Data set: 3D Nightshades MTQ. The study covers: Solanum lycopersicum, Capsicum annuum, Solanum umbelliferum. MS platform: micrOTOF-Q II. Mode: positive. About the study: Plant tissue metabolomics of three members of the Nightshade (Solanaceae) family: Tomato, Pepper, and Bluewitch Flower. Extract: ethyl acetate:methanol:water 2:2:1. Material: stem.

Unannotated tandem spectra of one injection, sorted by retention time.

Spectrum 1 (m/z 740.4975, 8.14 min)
- [738.5385:6]
- [737.5417:15]
- [736.5329:10]
- [601.5128:12]
- [600.5091:48]
- [599.5043:100]
- [337.2756:10]
- [307.2889:5]
- [306.2809:16]
- [263.2369:13]

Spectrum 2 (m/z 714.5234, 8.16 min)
- [601.5125:8]
- [600.5043:8]
- [599.5034:18]
- [575.4971:5]
- [573.4822:4]
- [535.4914:6]
- [534.4857:6]
- [516.4814:7]
- [337.2678:5]
- [280.2629:14]
- [272.2607:6]
- [263.2556:29]
- [262.2530:100]
- [250.2540:10]
- [245.2275:7]

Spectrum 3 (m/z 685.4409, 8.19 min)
- [628.4475:11]
- [576.5026:17]
- [575.5010:100]
- [516.3314:6]
- [368.2366:5]
- [365.2700:6]
- [331.2558:11]
- [313.2691:7]
- [308.1461:12]
- [290.1335:5]
- [263.2314:9]
- [262.1440:5]
- [251.0931:6]
- [245.2303:6]
- [216.1348:5]
- [187.0362:4]
- [169.0273:9]
- [149.1334:7]

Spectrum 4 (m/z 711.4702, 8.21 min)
- [601.5076:6]
- [600.5086:40]
- [599.4949:69]
- [575.5105:8]
- [518.4954:9]
- [516.4695:9]
- [337.2714:25]
- [302.6969:7]
- [280.2647:7]
- [272.2616:10]
- [263.2432:37]
- [262.2550:100]
- [250.2578:14]
- [245.2252:11]
- [184.0763:7]
- [169.0384:7]
- [147.1139:7]
- [135.1132:7]

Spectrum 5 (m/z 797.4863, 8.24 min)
- [631.0435:6]
- [521.2980:9]
- [520.2911:43]
- [519.2914:100]
- [498.3066:4]
- [497.3043:10]
- [336.2677:10]
- [335.2574:11]
- [109.0769:6]

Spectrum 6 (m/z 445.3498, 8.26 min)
- [428.3574:8]
- [427.3519:15]
- [418.3759:16]
- [417.3724:60]
- [308.2986:12]
- [307.3036:48]
- [290.2959:14]
- [289.2911:15]
- [203.1084:15]
- [179.0732:20]
- [165.0809:30]
- [163.1484:27]
- [151.0756:18]
- [149.1332:28]
- [147.1168:11]
- [140.0789:9]
- [139.0771:100]
- [137.0652:10]

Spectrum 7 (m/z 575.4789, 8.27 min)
- [572.4898:4]
- [557.4409:4]
- [539.3254:5]
- [476.2872:10]
- [475.2783:8]
- [420.2323:11]
- [419.2354:36]
- [364.1788:14]
- [363.1717:100]
- [349.1508:6]
- [308.1194:7]
- [307.1101:52]
- [263.2415:7]
- [251.0440:14]
- [137.1319:5]

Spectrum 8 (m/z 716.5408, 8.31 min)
- [554.5078:6]
- [538.5078:8]
- [537.5037:41]
- [536.5025:100]
- [519.4954:5]
- [518.4899:9]
- [283.2835:5]
- [282.2790:32]
- [272.2592:10]
- [265.2717:4]
- [264.2700:15]
- [247.2452:4]

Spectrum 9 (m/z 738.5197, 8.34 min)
- [736.5431:19]
- [608.3019:35]
- [607.3058:18]
- [600.8744:27]
- [600.5137:46]
- [599.5001:100]
- [576.5002:19]
- [512.3114:24]
- [484.3318:54]
- [479.1373:26]
- [308.1526:26]
- [306.2663:17]
- [165.0874:33]

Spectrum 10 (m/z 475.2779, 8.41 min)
- [472.3920:6]
- [445.3572:6]
- [427.3541:6]
- [419.2370:4]
- [364.1768:23]
- [363.1693:100]
- [308.1162:14]
- [307.1096:82]
- [252.0457:9]
- [251.0485:50]

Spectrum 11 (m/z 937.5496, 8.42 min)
- [777.5508:12]
- [776.5402:17]
- [775.5385:24]
- [683.3844:18]
- [682.3481:23]
- [681.3425:100]
- [660.3570:26]
- [659.3582:58]
- [630.2208:16]
- [629.2291:44]
- [575.5049:12]
- [556.2238:18]
- [520.2862:11]
- [519.2888:31]
- [497.2966:35]
- [405.1295:14]
- [347.0912:28]
- [313.2869:11]

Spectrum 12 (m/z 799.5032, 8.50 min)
- [797.5291:24]
- [620.4786:8]
- [619.4718:6]
- [554.4698:8]
- [523.3182:11]
- [522.3080:19]
- [521.3048:100]
- [520.2816:25]
- [519.2933:40]
- [497.3006:7]
- [335.2516:18]
- [124.1038:6]

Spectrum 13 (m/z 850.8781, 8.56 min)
- [848.8933:100]
- [640.6758:69]
- [319.1718:26]

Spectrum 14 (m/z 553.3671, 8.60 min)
- [315.1758:10]
- [314.1824:30]
- [313.1833:100]
- [312.1726:4]
- [263.1978:4]

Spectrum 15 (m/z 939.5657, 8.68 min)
- [778.5529:24]
- [777.5540:53]
- [685.3656:24]
- [684.3683:40]
- [683.3638:100]
- [661.3393:12]
- [660.3777:58]
- [659.3629:73]
- [557.2070:17]
- [556.2004:25]
- [523.3176:22]
- [522.3114:15]
- [521.3167:25]
- [498.3249:13]
- [497.3059:60]
- [405.1390:57]
- [365.1005:25]
- [347.0922:57]

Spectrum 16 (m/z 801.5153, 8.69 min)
- [633.8837:6]
- [523.3182:8]
- [522.3160:17]
- [521.3089:100]
- [338.2752:10]
- [337.2722:22]

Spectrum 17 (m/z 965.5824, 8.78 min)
- [805.5710:5]
- [804.5883:16]
- [803.5682:27]
- [688.3998:30]
- [687.3884:46]
- [683.3620:10]
- [682.3530:38]
- [681.3456:100]
- [602.5141:6]
- [525.3394:10]
- [520.3016:6]
- [519.2995:21]
- [405.1368:26]
- [363.0902:6]
- [347.0915:13]
- [345.1099:6]
- [261.2198:7]

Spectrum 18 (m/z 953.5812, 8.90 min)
- [792.5584:15]
- [791.5710:24]
- [685.3660:17]
- [684.3602:33]
- [683.3619:100]
- [674.3764:27]
- [673.3785:51]
- [640.5913:5]
- [582.4999:5]
- [522.3196:5]
- [521.3060:33]
- [511.3290:23]
- [408.7443:7]
- [405.1376:33]
- [365.1028:5]
- [348.0952:6]
- [347.0977:26]
- [327.2982:7]

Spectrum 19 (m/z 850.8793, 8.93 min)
- [848.8934:100]
- [641.6817:21]
- [530.3690:42]
- [474.3193:45]
- [418.2456:24]
- [283.0265:32]
- [277.1905:31]
- [268.2711:23]
- [166.1153:25]

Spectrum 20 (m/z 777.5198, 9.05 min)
- [523.5680:5]
- [522.5522:27]
- [521.5472:100]
- [508.5066:5]
- [498.5400:16]
- [497.5392:36]
- [243.1975:8]
- [185.1235:4]
- [184.1553:16]

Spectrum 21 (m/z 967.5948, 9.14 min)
- [808.2514:11]
- [807.2728:16]
- [806.2739:26]
- [690.0168:6]
- [688.9894:29]
- [687.9813:79]
- [685.9466:22]
- [684.9526:33]
- [683.9438:100]
- [526.7755:9]
- [525.7894:29]
- [522.7590:16]
- [521.7597:36]
- [405.4792:39]
- [365.4337:12]
- [348.3842:9]
- [347.3947:16]
- [127.1472:7]

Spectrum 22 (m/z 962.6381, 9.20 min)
- [806.2738:17]
- [687.9843:37]
- [684.9427:28]
- [683.9536:100]
- [681.9207:24]
- [655.8331:18]
- [623.7737:11]
- [604.0574:15]
- [525.7980:22]
- [521.7571:36]
- [405.4882:26]
- [365.4136:25]
- [347.3853:17]

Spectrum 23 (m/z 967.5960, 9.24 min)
- [808.0844:8]
- [807.0640:16]
- [806.0600:33]
- [688.8024:28]
- [687.7925:47]
- [685.7667:18]
- [684.7684:30]
- [683.7607:100]
- [527.6688:10]
- [525.6466:25]
- [522.6215:14]
- [521.6096:39]
- [406.3651:9]
- [405.3741:36]
- [365.3296:6]
- [363.2887:6]
- [347.2985:30]
- [243.2346:20]

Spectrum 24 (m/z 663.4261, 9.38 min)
- [608.3978:9]
- [607.3916:10]
- [552.3285:10]
- [551.3237:34]
- [497.2715:6]
- [496.2653:24]
- [495.2665:100]
- [440.2057:27]
- [439.2032:36]
- [385.1597:6]
- [384.6824:4]
- [384.1528:11]
- [383.1378:17]
- [327.0785:15]

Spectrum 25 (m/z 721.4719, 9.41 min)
- [685.4304:24]
- [663.4485:8]
- [632.2128:5]
- [609.4052:9]
- [608.3843:25]
- [607.3889:26]
- [601.5140:6]
- [552.3325:14]
- [551.3250:72]
- [496.2666:38]
- [495.2628:100]
- [447.9856:6]
- [440.2037:12]
- [439.2050:53]
- [384.1559:8]
- [383.1354:18]
- [363.1777:5]
- [327.0728:11]

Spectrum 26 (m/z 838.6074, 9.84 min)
- [836.8738:43]
- [835.8741:80]
- [834.8777:100]
- [821.6489:28]
- [820.6395:23]
- [658.5734:25]
- [528.3083:19]
- [501.3028:25]
- [500.3250:22]
- [305.2406:15]
- [150.1281:31]
- [124.0904:35]

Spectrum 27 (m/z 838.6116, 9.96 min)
- [836.8934:89]
- [320.2678:100]

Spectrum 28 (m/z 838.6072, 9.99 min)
- [836.8972:100]
- [836.6664:44]
- [835.8766:78]
- [834.8956:58]
- [676.6014:48]
- [659.5644:30]
- [501.3156:34]
- [500.3154:78]
- [395.9580:41]
- [222.0651:51]
- [150.1239:49]

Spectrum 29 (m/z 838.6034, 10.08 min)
- [836.8962:71]
- [835.8772:44]
- [835.6408:22]
- [834.8857:85]
- [676.5933:27]
- [659.5898:20]
- [658.5950:45]
- [501.3081:51]
- [500.3195:100]
- [189.0976:30]
- [153.1164:25]
- [142.1230:24]
- [124.0925:24]

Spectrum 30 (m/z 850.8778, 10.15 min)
- [848.9034:100]
- [640.6797:24]
- [569.2684:22]
- [166.0984:13]
- [124.0854:54]

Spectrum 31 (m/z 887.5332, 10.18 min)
- [829.5538:21]
- [828.5497:40]
- [827.5493:100]
- [607.2478:18]
- [594.2744:35]
- [593.2719:61]
- [575.2686:39]
- [547.2470:29]
- [534.2519:23]
- [533.2546:46]
- [519.2341:17]
- [515.2396:21]
- [487.2473:19]
- [473.2317:40]
- [462.2359:16]
- [461.2274:24]
- [460.2168:41]
- [459.2207:53]

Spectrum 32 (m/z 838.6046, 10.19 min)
- [836.8894:100]
- [835.8716:89]
- [834.8715:98]
- [632.7902:38]
- [603.5062:34]
- [500.3182:27]
- [380.2605:38]
- [124.0855:47]

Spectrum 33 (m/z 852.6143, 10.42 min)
- [850.9117:100]
- [849.9030:8]
- [848.8935:15]
- [705.6030:5]
- [673.5944:5]
- [672.5919:5]
- [641.6587:5]
- [640.6659:4]
- [528.3085:6]
- [501.3167:7]
- [500.3205:7]
- [283.0305:7]
- [166.1157:6]
- [124.0879:5]
- [123.0886:5]

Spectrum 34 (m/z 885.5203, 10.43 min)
- [827.5359:12]
- [826.5317:56]
- [825.5303:100]
- [608.2548:15]
- [607.2504:12]
- [576.2674:23]
- [575.2631:74]
- [547.2515:38]
- [516.2424:19]
- [515.2398:52]
- [503.2420:12]
- [487.2449:33]
- [474.2314:17]
- [473.2328:60]
- [462.2361:11]
- [461.2339:29]
- [460.2205:36]
- [459.2166:40]

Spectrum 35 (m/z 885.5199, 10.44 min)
- [827.5364:16]
- [826.5386:38]
- [825.5306:70]
- [593.2723:11]
- [576.2640:34]
- [575.2638:100]
- [548.2463:9]
- [547.2634:25]
- [516.2458:17]
- [515.2407:55]
- [505.2193:18]
- [488.2509:15]
- [487.2454:32]
- [474.2305:28]
- [473.2328:56]
- [461.2332:16]
- [460.2287:22]
- [459.2161:35]

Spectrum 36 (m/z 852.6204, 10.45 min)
- [850.9142:100]
- [849.8890:19]
- [849.5690:5]
- [848.8868:43]
- [848.2298:5]
- [690.5953:8]
- [673.5986:5]
- [640.6824:9]
- [500.3030:15]
- [283.0234:5]
- [269.0824:7]

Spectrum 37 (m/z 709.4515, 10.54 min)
- [690.8643:7]
- [631.0276:6]
- [615.5078:6]
- [613.5435:5]
- [599.4946:7]
- [598.4907:37]
- [597.4886:100]
- [577.5075:8]
- [576.5083:51]
- [575.5039:85]
- [471.2507:7]
- [454.2226:8]
- [453.2366:17]
- [447.2470:8]
- [429.2291:6]
- [245.2295:7]
- [239.2331:7]
- [134.9812:33]

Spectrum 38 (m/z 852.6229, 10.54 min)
- [850.9134:100]
- [849.9016:19]
- [848.8973:23]
- [672.5839:5]
- [638.6570:6]
- [573.4941:5]
- [556.5482:5]
- [500.3206:5]
- [283.0295:12]
- [166.1067:9]

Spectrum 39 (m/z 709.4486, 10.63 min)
- [617.4811:5]
- [615.5020:6]
- [611.5190:6]
- [599.4894:6]
- [598.4881:32]
- [597.4844:92]
- [577.5016:12]
- [576.5044:21]
- [575.5030:100]
- [471.2798:5]
- [454.2622:6]
- [453.2451:15]
- [447.2441:6]
- [429.2462:6]
- [134.9830:56]

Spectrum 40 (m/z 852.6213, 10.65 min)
- [850.9204:100]
- [849.9012:30]
- [848.8953:37]
- [640.6523:7]
- [501.3224:6]
- [500.3216:11]
- [283.0249:10]
- [166.1052:14]

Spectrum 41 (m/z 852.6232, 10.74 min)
- [850.9176:100]
- [850.5069:8]
- [849.9037:29]
- [848.9006:31]
- [690.6121:7]
- [640.6574:21]
- [500.3271:14]
- [166.0986:7]

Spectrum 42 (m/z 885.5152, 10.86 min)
- [610.2726:6]
- [609.2705:8]
- [608.2631:37]
- [607.2542:83]
- [606.2507:31]
- [580.2671:7]
- [579.2628:15]
- [549.2449:14]
- [548.2384:37]
- [547.2372:100]
- [520.2420:5]
- [519.2446:12]
- [491.2102:4]
- [475.2106:6]
- [474.2006:9]
- [473.2017:10]

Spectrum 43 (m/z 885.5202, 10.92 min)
- [857.5660:6]
- [609.2668:8]
- [608.2598:34]
- [607.2551:84]
- [606.2492:25]
- [580.2648:6]
- [579.2637:16]
- [549.2451:7]
- [548.2400:30]
- [547.2358:100]
- [520.2390:4]
- [519.2327:9]
- [475.2120:7]
- [474.2090:6]
- [473.2046:7]

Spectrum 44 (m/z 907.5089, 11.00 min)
- [629.2372:10]
- [555.2279:6]
- [554.2234:31]
- [553.2216:100]
- [525.2238:8]

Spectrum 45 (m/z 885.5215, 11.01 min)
- [609.2554:7]
- [608.2551:27]
- [607.2531:86]
- [606.2477:32]
- [580.2674:5]
- [579.2615:16]
- [550.2537:4]
- [549.2456:8]
- [548.2334:33]
- [547.2309:100]
- [520.2369:6]
- [519.2322:12]
- [475.2040:7]
- [474.1990:11]
- [473.1936:6]

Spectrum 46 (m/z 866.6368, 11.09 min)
- [864.9229:100]
- [863.9034:29]
- [862.9042:39]
- [840.3119:13]
- [704.6086:21]
- [687.6022:15]
- [686.6055:19]
- [640.6500:16]
- [594.2783:11]
- [593.2729:21]
- [592.2572:10]
- [583.2454:16]
- [533.2428:31]
- [510.3094:11]
- [501.3207:19]
- [500.3174:26]
- [467.2805:15]

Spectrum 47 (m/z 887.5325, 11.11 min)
- [611.2723:10]
- [610.2711:55]
- [609.2684:100]
- [608.2684:41]
- [607.2520:63]
- [606.2436:17]
- [592.2697:8]
- [591.2544:32]
- [579.2502:13]
- [551.2568:10]
- [549.2487:14]
- [548.2332:27]
- [547.2316:65]
- [532.2391:32]
- [531.2355:18]
- [519.2328:11]
- [476.2148:21]
- [475.2090:39]

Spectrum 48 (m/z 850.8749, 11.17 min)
- [848.8959:100]
- [640.6659:11]
- [283.0312:13]
- [166.0960:29]
- [142.1180:23]

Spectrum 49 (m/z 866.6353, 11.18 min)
- [864.9204:51]
- [863.9142:8]
- [862.9286:17]
- [704.6335:9]
- [686.6034:11]
- [594.2830:40]
- [593.2784:100]
- [592.2691:44]
- [591.2536:13]
- [577.2506:6]
- [574.2984:7]
- [571.0947:9]
- [534.2587:21]
- [533.2516:98]
- [500.3405:12]
- [473.2397:8]
- [460.2340:13]
- [459.2216:22]

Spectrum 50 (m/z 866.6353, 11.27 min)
- [864.9175:100]
- [863.9050:48]
- [862.9030:42]
- [813.9139:19]
- [686.5890:14]
- [594.2733:16]
- [593.2702:31]
- [592.2555:19]
- [591.2524:17]
- [533.2444:45]
- [528.3265:26]
- [500.3138:27]
- [459.2455:13]

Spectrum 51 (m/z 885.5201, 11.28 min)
- [858.5378:5]
- [857.5547:5]
- [609.2502:6]
- [608.2606:28]
- [607.2531:90]
- [606.2471:21]
- [580.2693:10]
- [579.2643:16]
- [549.2445:9]
- [548.2349:29]
- [547.2319:100]
- [520.2437:5]
- [519.2360:12]
- [505.2113:4]
- [475.2158:6]
- [474.2084:8]
- [473.1968:14]
- [446.2417:4]

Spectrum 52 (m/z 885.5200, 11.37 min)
- [609.2604:7]
- [608.2568:48]
- [607.2547:86]
- [606.2440:25]
- [580.2685:7]
- [579.2554:16]
- [549.2352:5]
- [548.2372:30]
- [547.2330:100]
- [520.2372:5]
- [519.2392:19]
- [475.2073:9]
- [474.2064:5]

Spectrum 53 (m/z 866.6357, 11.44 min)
- [864.9233:100]
- [863.9148:77]
- [862.9055:87]
- [594.2728:22]
- [593.2810:42]
- [533.2533:39]
- [500.3185:47]

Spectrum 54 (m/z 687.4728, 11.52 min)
- [577.5137:13]
- [576.5008:33]
- [575.4986:100]
- [338.2768:5]
- [337.2751:8]
- [313.2726:16]
- [263.2367:13]
- [169.0282:9]

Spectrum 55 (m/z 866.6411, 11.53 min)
- [864.9224:100]
- [864.5165:8]
- [863.9114:31]
- [863.4865:11]
- [862.8983:53]
- [654.6864:15]
- [643.4964:11]
- [593.2867:23]
- [592.2455:9]
- [591.2462:21]
- [583.2358:12]
- [575.4790:10]
- [533.2617:27]
- [500.3078:11]
- [179.1113:9]
- [178.1399:11]
- [124.0842:9]

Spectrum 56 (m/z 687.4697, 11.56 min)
- [577.5080:10]
- [576.5050:44]
- [575.5035:100]
- [337.2736:7]
- [313.2742:12]
- [263.2368:13]
- [239.2352:7]
- [169.0276:7]

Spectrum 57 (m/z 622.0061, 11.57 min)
- [558.0208:42]
- [541.0096:16]
- [540.0011:100]
- [477.9922:21]
- [475.9875:33]
- [457.9776:13]
- [455.9859:30]
- [415.9750:14]
- [413.9797:24]
- [395.9678:14]
- [393.9685:26]
- [351.9566:18]
- [331.9539:23]
- [309.9489:14]
- [290.9343:12]
- [289.9413:20]
- [274.9366:11]
- [269.9365:12]

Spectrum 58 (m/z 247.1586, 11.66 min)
- [189.1125:12]
- [165.1127:18]
- [148.0863:38]
- [124.0865:100]

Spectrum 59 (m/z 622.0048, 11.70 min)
- [558.0130:44]
- [541.0037:17]
- [540.0038:100]
- [477.9900:47]
- [475.9896:46]
- [457.9804:13]
- [455.9876:35]
- [415.9707:23]
- [413.9729:28]
- [411.9759:10]
- [393.9697:60]
- [391.9734:13]
- [351.9614:17]
- [331.9554:20]
- [311.9481:15]
- [290.9269:16]
- [289.9433:14]
- [285.9542:9]

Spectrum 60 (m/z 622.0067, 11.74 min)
- [558.0144:37]
- [541.0085:15]
- [540.0034:100]
- [478.9851:9]
- [477.9876:44]
- [475.9923:45]
- [457.9822:8]
- [455.9871:30]
- [415.9717:12]
- [413.9735:21]
- [411.9811:8]
- [393.9738:25]
- [353.9533:7]
- [351.9611:20]
- [349.9645:8]
- [331.9522:31]
- [289.9478:16]
- [269.9409:15]

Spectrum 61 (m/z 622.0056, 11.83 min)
- [558.0123:48]
- [541.0060:10]
- [540.0041:100]
- [477.9872:43]
- [475.9911:39]
- [457.9724:20]
- [455.9892:30]
- [415.9691:15]
- [413.9742:22]
- [393.9705:50]
- [373.9624:12]
- [353.9547:10]
- [351.9623:20]
- [331.9554:28]
- [290.9261:16]
- [289.9458:13]
- [269.9350:10]
- [267.9411:13]

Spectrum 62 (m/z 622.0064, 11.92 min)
- [558.0135:45]
- [541.0071:15]
- [540.0025:100]
- [477.9844:42]
- [475.9940:28]
- [455.9871:22]
- [415.9727:18]
- [413.9757:18]
- [393.9716:29]
- [373.9615:10]
- [352.9458:7]
- [349.9621:6]
- [331.9537:17]
- [329.9556:8]
- [311.9533:9]
- [289.9463:12]
- [287.9483:10]
- [274.9392:6]

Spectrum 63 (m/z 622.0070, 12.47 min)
- [559.0137:12]
- [558.0151:54]
- [540.9990:18]
- [540.0046:100]
- [477.9865:41]
- [475.9912:43]
- [455.9844:38]
- [415.9771:16]
- [413.9743:23]
- [393.9678:38]
- [351.9611:13]
- [349.9623:10]
- [331.9550:14]
- [329.9564:13]
- [289.9432:16]
- [287.9480:9]
- [269.9347:9]
- [267.9406:9]

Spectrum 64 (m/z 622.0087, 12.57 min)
- [558.0149:36]
- [541.0049:14]
- [540.0049:100]
- [477.9864:42]
- [475.9938:32]
- [455.9890:22]
- [415.9730:22]
- [413.9794:12]
- [411.9839:8]
- [393.9709:39]
- [391.9748:9]
- [351.9607:13]
- [331.9517:23]
- [309.9550:9]
- [290.9271:15]
- [289.9483:10]
- [287.9510:8]
- [274.9313:8]

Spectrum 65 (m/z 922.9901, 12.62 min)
- [922.9900:70]
- [816.0559:43]
- [789.9850:75]
- [678.9812:67]
- [677.9678:100]
- [590.8806:43]
- [565.9743:29]
- [453.9429:44]
- [451.9674:38]
- [341.9307:28]
- [321.9282:74]
- [319.9249:47]

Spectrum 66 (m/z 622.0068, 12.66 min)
- [558.0172:43]
- [541.0017:24]
- [540.0018:100]
- [477.9857:50]
- [475.9907:39]
- [455.9894:21]
- [415.9758:21]
- [413.9735:19]
- [393.9695:53]
- [373.9674:15]
- [352.9495:11]
- [351.9604:19]
- [331.9559:19]
- [311.9517:13]
- [290.9269:16]
- [289.9428:14]
- [274.9346:12]
- [269.9391:13]

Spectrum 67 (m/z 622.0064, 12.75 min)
- [559.0225:7]
- [558.0119:31]
- [541.0065:9]
- [540.0059:100]
- [477.9854:28]
- [475.9864:37]
- [457.9778:9]
- [455.9842:26]
- [415.9724:11]
- [413.9723:20]
- [411.9818:7]
- [393.9687:33]
- [373.9590:8]
- [351.9591:16]
- [331.9566:19]
- [309.9521:9]
- [274.9335:9]
- [269.9384:14]

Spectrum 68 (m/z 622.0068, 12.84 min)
- [558.0129:41]
- [541.0006:13]
- [540.0023:100]
- [478.9823:9]
- [477.9850:44]
- [476.9886:8]
- [475.9922:40]
- [455.9844:32]
- [415.9698:15]
- [413.9778:21]
- [393.9710:34]
- [373.9680:13]
- [351.9608:14]
- [333.9453:8]
- [331.9587:20]
- [311.9486:15]
- [289.9477:8]
- [269.9383:12]

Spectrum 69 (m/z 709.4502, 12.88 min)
- [601.5135:14]
- [599.4899:19]
- [598.4858:43]
- [597.4839:100]
- [596.4631:17]
- [595.4648:20]
- [577.5006:9]
- [576.5084:26]
- [575.4952:21]
- [337.2725:17]
- [335.2601:14]
- [263.2426:16]
- [261.2198:20]
- [169.0257:10]
- [161.1274:9]
- [149.1360:10]
- [135.1155:10]
- [134.9821:12]

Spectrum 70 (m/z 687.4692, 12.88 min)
- [577.5068:11]
- [576.5016:65]
- [575.4996:100]
- [338.2777:4]
- [337.2709:7]
- [313.2753:15]
- [263.2355:14]
- [169.0255:8]

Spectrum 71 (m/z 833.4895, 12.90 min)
- [596.5035:4]
- [576.4899:4]
- [575.4904:15]
- [574.4901:37]
- [573.4861:100]
- [337.2640:6]
- [313.2721:11]
- [262.2236:6]
- [262.0481:5]
- [261.2188:10]
- [239.2391:4]
- [188.1577:5]
- [147.1042:5]
- [146.0832:15]
- [124.0835:4]

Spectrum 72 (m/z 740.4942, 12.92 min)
- [601.5118:4]
- [600.5134:11]
- [599.5081:22]
- [575.4982:18]
- [338.2785:6]
- [337.2730:23]
- [331.2648:6]
- [308.2911:14]
- [307.2826:31]
- [306.2800:100]
- [263.2399:5]

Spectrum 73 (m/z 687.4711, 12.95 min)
- [577.5052:8]
- [576.5021:49]
- [575.5005:100]
- [337.2758:6]
- [313.2742:15]
- [263.2369:10]
- [245.2267:5]
- [239.2397:6]
- [169.0258:5]

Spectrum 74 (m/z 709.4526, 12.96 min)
- [601.5237:8]
- [599.4938:16]
- [598.4874:42]
- [597.4872:100]
- [596.4720:8]
- [595.4633:19]
- [575.5080:6]
- [338.2813:6]
- [337.2737:19]
- [335.2570:17]
- [263.2355:17]
- [261.2196:14]
- [169.0270:7]
- [161.1302:5]
- [149.1370:7]
- [135.1181:5]
- [121.0993:7]
- [119.0857:7]
